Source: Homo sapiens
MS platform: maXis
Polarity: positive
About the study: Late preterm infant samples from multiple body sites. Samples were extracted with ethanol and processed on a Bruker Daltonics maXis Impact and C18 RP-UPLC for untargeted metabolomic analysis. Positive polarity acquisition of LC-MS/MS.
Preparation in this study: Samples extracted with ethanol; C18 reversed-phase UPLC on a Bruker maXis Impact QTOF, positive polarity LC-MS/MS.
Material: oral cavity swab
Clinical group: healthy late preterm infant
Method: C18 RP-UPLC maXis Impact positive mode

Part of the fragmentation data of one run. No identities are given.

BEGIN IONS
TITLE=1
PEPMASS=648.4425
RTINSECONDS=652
648.444 100
337.104 47
447.292 10
563.381 8
505.339 7
621.420 7
438.288 6
389.250 6
174.072 6
380.243 6
338.109 5
525.354 5
467.317 5
232.114 4
157.104 4
496.332 4
117.090 4
371.239 4
445.278 4
99.081 4
203.094 4
313.201 4
END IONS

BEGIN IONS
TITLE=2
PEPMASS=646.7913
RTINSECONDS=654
447.291 100
337.103 81
563.377 71
389.253 64
505.330 59
621.422 55
438.288 55
117.090 48
467.308 36
203.091 35
622.422 32
115.076 30
525.350 30
232.116 30
409.270 29
175.132 29
261.133 27
448.300 26
313.196 26
174.070 25
186.123 23
215.145 22
END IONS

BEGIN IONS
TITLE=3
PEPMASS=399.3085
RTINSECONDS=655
399.308 100
116.972 11
115.964 8
117.959 7
133.975 5
396.419 4
149.987 4
135.117 3
118.968 3
END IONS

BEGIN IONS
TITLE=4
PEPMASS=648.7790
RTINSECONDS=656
648.779 100
337.104 40
447.296 15
563.377 15
389.252 15
505.333 14
438.290 14
621.419 13
409.266 9
117.091 9
467.308 9
380.245 8
496.331 8
409.769 7
467.810 7
371.241 6
622.419 6
174.072 6
313.197 6
175.132 5
186.124 5
261.134 5
END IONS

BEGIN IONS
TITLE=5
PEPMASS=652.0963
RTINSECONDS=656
648.778 100
648.442 97
649.111 65
337.106 57
649.446 26
174.071 15
203.093 13
338.110 10
232.115 10
249.061 9
648.110 8
621.419 7
261.136 7
365.147 7
539.273 6
649.782 6
307.105 6
481.229 6
505.338 6
305.088 6
209.029 5
563.375 5
END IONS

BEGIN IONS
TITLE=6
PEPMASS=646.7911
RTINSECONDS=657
447.295 100
621.418 93
389.251 91
505.335 89
563.376 82
117.092 74
409.267 67
438.290 60
337.103 51
203.093 48
467.310 47
175.133 44
313.198 35
174.072 33
525.349 32
380.248 32
409.772 31
496.331 31
564.380 30
186.124 30
467.813 30
331.208 30
END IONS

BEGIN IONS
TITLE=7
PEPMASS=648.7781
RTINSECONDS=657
648.779 100
337.105 25
447.293 15
389.251 13
563.376 12
621.418 12
505.335 12
438.290 11
496.330 11
409.266 10
117.091 10
380.245 8
467.312 8
175.133 6
232.114 5
506.336 5
583.394 5
331.208 5
174.072 5
622.424 5
313.198 5
438.785 5
END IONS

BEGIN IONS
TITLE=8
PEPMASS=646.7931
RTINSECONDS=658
447.294 100
563.379 95
389.250 94
505.336 85
621.420 80
117.091 69
438.290 62
337.107 58
496.332 53
467.311 52
409.268 51
380.247 47
525.349 43
174.073 42
203.093 39
175.133 39
232.115 36
467.810 34
371.239 33
313.196 32
157.122 32
622.422 31
END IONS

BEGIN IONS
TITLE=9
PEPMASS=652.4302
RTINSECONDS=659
648.778 100
649.114 98
337.105 74
649.450 44
203.092 22
174.073 19
247.047 18
648.441 17
338.107 16
649.783 16
365.149 15
307.104 14
232.113 14
563.381 13
621.417 13
249.060 13
597.309 12
423.189 12
447.295 11
505.333 10
209.030 10
155.080 10
END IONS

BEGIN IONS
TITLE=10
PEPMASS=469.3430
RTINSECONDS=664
466.535 100
467.536 53
180.991 11
199.000 4
END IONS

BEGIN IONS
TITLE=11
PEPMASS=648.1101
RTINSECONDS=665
648.110 100
337.105 22
447.293 14
563.380 12
621.421 10
505.337 9
389.251 8
467.314 7
380.249 7
409.268 7
117.091 6
175.133 6
174.071 5
313.199 5
351.224 5
438.288 5
525.354 5
249.061 4
496.333 4
186.124 4
622.424 4
115.076 4
END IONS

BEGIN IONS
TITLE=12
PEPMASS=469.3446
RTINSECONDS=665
466.535 100
467.540 45
180.988 10
242.280 6
203.021 5
152.996 4
END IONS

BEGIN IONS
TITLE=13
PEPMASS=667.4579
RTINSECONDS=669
667.457 100
505.334 11
409.264 11
447.291 10
467.312 9
389.253 8
117.091 8
438.287 8
175.131 7
174.074 7
621.421 6
525.353 6
563.387 6
157.104 6
261.136 6
380.246 6
496.324 5
233.176 5
232.113 4
186.127 4
331.211 4
313.201 4
END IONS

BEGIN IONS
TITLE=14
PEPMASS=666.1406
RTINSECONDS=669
447.294 100
505.336 89
389.251 78
117.093 72
563.378 63
621.411 56
438.288 53
409.267 50
371.240 49
496.332 48
175.134 48
496.832 44
467.306 44
380.247 43
186.124 42
554.379 36
203.093 36
525.356 33
313.198 32
351.230 31
233.172 30
622.421 29
END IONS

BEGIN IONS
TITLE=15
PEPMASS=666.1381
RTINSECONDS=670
447.297 100
505.336 92
389.250 77
117.091 75
438.292 67
467.307 59
380.245 57
175.132 53
563.380 51
331.208 51
621.420 48
186.125 43
496.331 43
409.266 41
313.199 39
467.812 37
554.374 33
157.122 32
525.353 32
351.225 27
438.789 24
564.379 23
END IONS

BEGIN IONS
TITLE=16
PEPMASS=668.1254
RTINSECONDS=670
668.126 100
447.292 19
505.332 14
621.414 13
563.375 13
438.286 13
409.268 12
389.252 11
467.309 10
117.091 10
380.247 8
438.790 7
496.331 7
371.238 7
525.856 6
525.354 6
496.833 6
155.079 6
215.143 6
175.133 6
157.103 5
313.193 5
END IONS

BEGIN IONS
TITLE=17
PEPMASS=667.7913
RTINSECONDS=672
667.791 100
447.292 10
389.251 9
505.332 9
438.289 8
117.091 7
563.377 7
467.312 7
409.266 6
621.418 6
496.331 6
380.246 4
525.348 4
313.201 4
409.769 4
448.296 4
380.747 4
175.132 4
496.828 4
371.238 4
506.336 3
467.809 3
END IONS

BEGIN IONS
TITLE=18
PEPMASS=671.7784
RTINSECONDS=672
668.127 100
668.459 89
668.795 41
667.790 17
621.415 13
307.106 13
669.131 13
247.048 13
232.113 12
174.072 11
249.058 11
365.146 11
203.093 11
597.311 9
117.090 8
423.188 8
563.371 7
305.092 7
233.112 7
505.334 7
447.294 7
99.081 7
END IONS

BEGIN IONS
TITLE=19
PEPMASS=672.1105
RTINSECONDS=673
668.462 100
668.793 78
174.073 40
232.115 33
203.091 29
365.148 28
247.047 23
668.134 22
249.062 22
307.102 22
481.231 22
204.093 21
505.338 20
447.294 19
669.125 19
621.422 18
563.378 17
261.134 17
423.189 16
597.318 16
233.114 15
655.359 14
END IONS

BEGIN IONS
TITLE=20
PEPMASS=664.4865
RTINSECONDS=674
447.294 100
621.422 75
563.377 72
505.334 72
117.092 67
175.132 66
389.251 59
409.270 57
467.313 52
380.247 50
438.291 48
233.173 42
525.354 39
467.810 38
186.124 38
496.331 35
331.209 31
438.795 31
371.241 28
409.770 28
380.749 26
525.853 25
END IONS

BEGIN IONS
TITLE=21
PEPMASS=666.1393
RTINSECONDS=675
447.293 100
389.251 94
563.379 85
505.338 83
621.418 80
117.091 72
438.289 59
409.270 59
175.131 54
467.308 54
380.248 50
496.330 44
233.175 38
525.352 36
409.772 35
467.813 34
622.427 33
438.790 32
186.124 31
371.241 29
331.211 28
157.122 26
END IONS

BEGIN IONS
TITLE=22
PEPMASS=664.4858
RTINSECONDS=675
505.335 100
447.291 99
621.420 97
563.379 88
467.311 88
117.091 84
175.133 68
438.287 67
389.251 63
409.269 62
380.247 59
496.335 52
186.124 50
467.813 48
157.122 44
438.791 43
409.772 42
351.229 42
233.174 41
157.102 39
99.082 34
331.210 34
END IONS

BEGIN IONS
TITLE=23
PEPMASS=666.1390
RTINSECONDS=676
447.292 100
117.092 76
563.378 72
505.335 70
621.418 69
389.251 68
438.288 67
409.266 57
467.310 47
380.246 42
496.336 42
175.133 36
525.354 36
233.173 34
331.208 33
313.200 33
467.813 32
186.124 30
351.225 27
496.830 27
157.121 27
371.240 26
END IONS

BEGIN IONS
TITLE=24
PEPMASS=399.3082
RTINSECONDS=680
399.308 100
352.681 13
115.964 9
116.967 5
248.073 4
324.651 4
353.182 3
END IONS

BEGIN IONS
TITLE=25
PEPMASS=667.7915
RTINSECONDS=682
667.791 100
505.333 8
621.420 8
563.379 7
389.251 7
438.289 7
447.293 6
409.268 5
467.314 5
117.093 5
496.329 4
175.134 4
380.244 4
467.812 4
438.794 4
186.124 3
554.370 3
331.209 3
525.355 3
409.771 3
380.749 3
506.340 3
END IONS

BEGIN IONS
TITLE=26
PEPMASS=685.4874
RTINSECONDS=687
679.455 100
447.290 94
621.417 79
467.313 73
563.376 73
117.090 72
389.248 72
505.335 71
175.133 62
409.265 62
438.287 57
525.354 55
496.328 54
186.126 53
313.201 41
380.249 41
255.156 37
564.378 37
496.831 36
157.103 35
438.792 35
506.345 34
END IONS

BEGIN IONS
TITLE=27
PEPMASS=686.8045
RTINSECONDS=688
686.804 100
679.457 8
389.249 8
409.268 8
447.295 8
505.330 7
496.329 7
467.306 6
563.376 6
438.288 6
409.769 5
525.352 5
313.200 5
621.420 5
380.244 4
186.123 4
117.090 4
680.463 4
554.368 4
157.103 3
496.833 3
467.816 3
END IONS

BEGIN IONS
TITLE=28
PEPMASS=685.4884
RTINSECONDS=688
447.292 100
679.461 93
563.378 76
389.251 69
409.266 64
467.308 63
621.415 62
380.243 61
505.336 57
117.092 57
438.287 52
496.329 49
680.463 40
175.133 39
115.076 35
351.223 35
525.353 33
186.123 32
467.812 31
157.104 31
525.851 29
331.208 28
END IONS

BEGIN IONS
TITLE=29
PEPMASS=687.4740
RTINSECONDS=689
687.473 100
679.465 13
621.420 12
447.294 12
505.337 11
438.287 11
467.310 10
496.331 9
389.251 9
380.248 8
563.379 8
409.269 7
117.091 7
496.835 6
525.349 6
313.198 6
99.080 5
371.240 5
175.133 5
467.814 5
680.462 5
409.772 5
END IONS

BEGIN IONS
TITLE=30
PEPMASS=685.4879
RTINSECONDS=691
389.250 100
447.293 95
621.417 91
438.293 89
505.334 87
409.267 71
679.460 67
496.329 66
563.377 65
467.310 64
380.249 61
117.092 59
175.132 42
409.770 42
186.124 42
351.223 39
371.239 37
438.789 34
313.197 33
680.463 32
525.355 32
157.120 30
END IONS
